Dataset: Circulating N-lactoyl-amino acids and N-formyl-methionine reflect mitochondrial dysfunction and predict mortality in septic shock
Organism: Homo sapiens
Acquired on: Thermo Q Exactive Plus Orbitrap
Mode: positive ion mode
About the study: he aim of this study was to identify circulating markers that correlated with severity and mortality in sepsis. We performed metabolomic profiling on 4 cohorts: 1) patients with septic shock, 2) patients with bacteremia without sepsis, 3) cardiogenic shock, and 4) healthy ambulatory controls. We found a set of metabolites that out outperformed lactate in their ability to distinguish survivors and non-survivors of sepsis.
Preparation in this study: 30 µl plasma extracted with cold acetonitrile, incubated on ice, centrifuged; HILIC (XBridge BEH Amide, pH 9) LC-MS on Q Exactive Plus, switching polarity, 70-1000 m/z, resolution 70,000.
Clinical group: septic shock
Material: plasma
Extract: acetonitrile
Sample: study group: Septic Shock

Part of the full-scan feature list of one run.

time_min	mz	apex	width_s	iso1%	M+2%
5.27	81.045	2.1e5	16	-	-
5.27	75.055	1.7e5	20	-	-
5.27	432.064	1.7e5	7	-	-
5.27	358.222	1.7e5	8	-	-
5.27	285.156	1.6e5	3	-	-
5.27	213.098	1.6e5	5	-	-
5.27	227.139	1.4e5	8	-	-
5.27	170.092	1.3e5	21	-	-
5.27	182.092	1.2e5	17	-	-
5.27	471.260	8.1e4	5	-	-
5.29	269.124	1.5e6	6	-	-
5.29	245.161	5.5e5	6	-	-
5.29	503.278	4.5e5	7	29	-
5.29	210.062	2.9e5	5	-	-
5.29	100.076	2.8e5	15	-	-
5.29	304.158	2.6e5	9	-	-
5.29	102.055	2.5e5	9	-	-
5.29	192.102	1.4e5	8	-	-
5.29	196.097	9.8e4	7	-	-
5.31	227.128	4.9e5	5	-	-
5.31	245.138	3.4e5	5	-	-
5.31	122.820	2.7e5	5	-	-
5.31	262.165	2.6e5	5	-	-
5.31	121.349	2.5e5	5	-	-
5.31	87.044	2.2e5	6	-	-
5.33	230.186	1.2e6	9	13	-
5.33	295.129	9.5e5	6	17	-
5.33	417.198	5.7e5	7	21	-
5.33	88.076	4.2e5	34	-	-
5.33	252.143	3.9e5	7	23	-
5.33	310.130	2.6e5	5	-	-
5.33	161.128	1.7e5	17	-	-
5.33	117.103	1.3e5	7	-	-
5.33	85.028	1.2e5	5	-	-
5.33	195.121	7.2e4	5	-	-
5.35	577.035	1.5e6	5	-	-
5.35	143.082	1.4e6	5	-	-
5.35	160.097	1.2e6	5	-	-
5.35	396.043	1.1e6	5	-	-
5.35	117.066	3.7e5	5	-	-
5.35	125.004	3.1e5	4	-	-
5.35	324.058	1.7e5	4	-	-
5.35	93.065	1.4e5	5	-	-
5.35	342.191	1.3e5	7	-	-
5.35	76.076	1.1e5	8	-	-
5.35	175.144	1.0e5	5	-	-
5.37	375.098	3.1e5	6	-	-
5.39	630.965	1.2e6	6	24	28
5.39	668.920	8.8e5	5	-	-
5.39	181.037	7.9e5	4	-	-
5.39	185.999	3.0e5	5	-	-
5.39	78.956	1.8e5	6	-	-
5.39	382.859	1.5e5	5	-	-
5.39	176.128	1.2e5	11	-	-
5.39	281.090	8.3e4	6	-	-
5.41	204.042	1.4e6	5	-	-
5.41	244.947	1.3e6	8	-	-
5.41	156.042	1.3e6	14	-	-
5.41	198.053	8.3e5	6	-	-
5.41	282.903	6.5e5	7	-	-
5.41	267.111	6.1e5	15	11	-
5.41	242.079	2.9e5	9	-	-
5.41	268.142	2.8e5	6	-	-
5.41	246.945	2.6e5	7	-	-
5.41	263.002	2.3e5	7	-	-
5.41	200.068	2.0e5	6	-	-
5.41	284.901	1.2e5	6	-	-
5.43	140.936	1.4e6	4	-	-
5.43	182.058	9.9e5	8	10	-
5.43	277.959	7.2e5	5	-	-
5.43	375.936	5.2e5	5	-	-
5.43	256.982	5.0e5	8	-	-
5.43	766.713	4.5e5	7	-	-
5.43	166.951	4.3e5	9	-	-
5.43	274.910	4.3e5	9	-	-
5.43	668.736	4.1e5	8	-	-
5.43	279.110	2.5e5	8	-	-
5.43	212.956	2.4e5	11	-	-
5.43	412.764	2.2e5	14	-	-
5.43	342.924	1.9e5	7	-	-
5.43	380.880	1.7e5	6	-	-
5.43	510.741	1.7e5	6	-	-
5.43	476.763	1.6e5	5	-	-
5.43	218.043	1.6e5	7	-	-
5.43	340.055	1.6e5	6	-	-
5.43	123.920	1.4e5	8	-	-
5.43	365.087	1.3e5	5	-	-
5.43	222.900	1.3e5	10	-	-
5.43	572.741	1.1e5	6	-	-
5.43	191.982	8.5e4	5	-	-
5.45	318.879	1.0e6	7	-	-
5.45	374.809	8.5e5	9	-	-
5.45	414.897	8.3e5	7	-	-
5.45	630.782	6.3e5	7	-	-
5.45	112.896	6.2e5	13	-	-
5.45	220.901	5.5e5	10	-	-
5.45	532.806	4.8e5	8	-	-
5.45	512.874	4.3e5	7	-	-
5.45	158.021	4.0e5	5	-	-
5.45	184.073	3.6e5	5	-	-
5.45	169.961	3.0e5	8	-	-
5.45	356.855	2.8e5	7	-	-
5.45	768.715	2.7e5	5	-	-
5.45	835.683	2.4e5	5	45	-
5.45	212.068	2.2e5	5	-	-
5.45	514.872	2.1e5	6	-	-
5.45	136.070	1.9e5	12	-	-
5.45	137.818	1.9e5	8	-	-
5.45	98.926	1.9e5	16	-	-
5.45	474.765	1.9e5	8	-	-
5.45	124.923	1.8e5	13	-	-
5.45	526.772	1.8e5	12	-	-
5.45	416.855	1.7e5	7	-	-
5.45	232.074	1.5e5	8	-	-
5.45	552.809	1.5e5	5	-	-
5.45	534.785	1.3e5	8	-	-
5.45	180.877	1.2e5	5	-	-
5.45	158.040	1.2e5	13	-	-
5.45	259.958	7.4e4	6	-	-
5.47	628.803	1.3e6	7	17	54
5.47	330.819	1.3e6	8	-	-
5.47	532.845	1.2e6	7	13	-
5.47	486.837	1.2e6	7	9	45
5.47	630.822	1.1e6	6	-	-
5.47	822.779	1.0e6	6	22	70
5.47	434.867	9.3e5	8	-	-
5.47	214.084	9.3e5	6	-	-
5.47	862.714	9.1e5	7	31	86
5.47	472.785	8.6e5	7	-	-
5.47	584.815	7.2e5	7	-	-
5.47	960.691	7.1e5	6	-	-
5.47	194.905	5.9e5	8	-	-
5.47	121.923	5.4e5	12	-	-
5.47	77.927	5.2e5	13	-	-
5.47	388.860	5.1e5	7	-	-
5.47	962.688	5.1e5	6	-	-
5.47	376.825	4.5e5	8	-	-
5.47	428.795	4.0e5	8	-	-
5.47	804.672	3.9e5	9	32	60
5.47	920.756	3.8e5	5	-	-
5.47	570.761	3.8e5	8	-	-
5.47	610.851	3.8e5	7	-	-
5.47	715.749	3.7e5	5	-	-
5.47	618.771	3.6e5	5	-	-
5.47	632.782	3.5e5	7	-	-
5.47	432.851	3.4e5	8	-	-
5.47	687.726	3.4e5	5	-	-
5.47	716.746	3.3e5	5	68	-
5.47	586.812	3.3e5	7	-	-
5.47	376.806	3.3e5	8	-	-
5.47	735.715	3.1e5	5	-	-
5.47	608.718	3.0e5	6	-	-
5.47	728.801	2.8e5	5	-	-
5.47	670.736	2.8e5	6	-	-
5.47	785.702	2.7e5	6	-	-
5.47	474.784	2.6e5	9	-	-
5.47	670.758	2.6e5	5	-	-
5.47	922.754	2.6e5	5	-	-
5.47	632.760	2.4e5	7	-	-
5.47	114.893	2.3e5	8	-	-
5.47	416.895	2.3e5	7	-	-
5.47	638.737	2.2e5	5	-	-
5.47	624.749	2.2e5	7	-	-
5.47	514.833	2.2e5	6	-	-
5.47	637.740	2.0e5	6	-	-
5.47	902.649	2.0e5	5	-	-
5.47	236.903	2.0e5	9	-	-
5.47	434.829	1.9e5	8	-	-
5.47	634.761	1.9e5	6	-	-
5.47	589.747	1.8e5	6	-	-
5.47	454.832	1.8e5	12	-	-
5.47	904.644	1.8e5	5	-	-
5.47	312.061	1.8e5	5	-	-
5.47	534.804	1.8e5	7	-	-
5.47	572.781	1.8e5	5	-	-
5.47	588.750	1.7e5	6	-	-
5.47	610.716	1.7e5	6	-	-
5.47	180.966	1.6e5	13	-	-
5.47	83.222	1.5e5	8	-	-
5.47	86.909	1.4e5	15	-	-
5.47	722.727	1.3e5	5	-	-
5.47	670.715	1.2e5	12	-	-
5.49	180.871	1.1e6	14	-	-
5.49	122.925	1.0e6	12	-	-
5.49	138.919	8.3e5	16	-	-
5.49	240.073	7.3e5	5	-	-
5.49	185.939	6.1e5	5	-	-
5.49	110.027	6.0e5	6	-	-
5.49	278.029	5.1e5	5	-	-
5.49	294.880	4.7e5	8	-	-
5.49	109.917	3.7e5	8	-	-
5.49	736.714	3.3e5	5	-	-
5.49	84.911	3.2e5	16	-	-
5.49	320.877	3.1e5	7	-	-
5.49	706.695	2.9e5	6	40	-
5.49	883.679	2.9e5	5	61	-
5.49	686.727	2.8e5	3	-	-
5.49	138.933	2.8e5	12	-	-
5.49	617.771	2.7e5	5	-	-
5.49	474.802	2.6e5	9	-	-
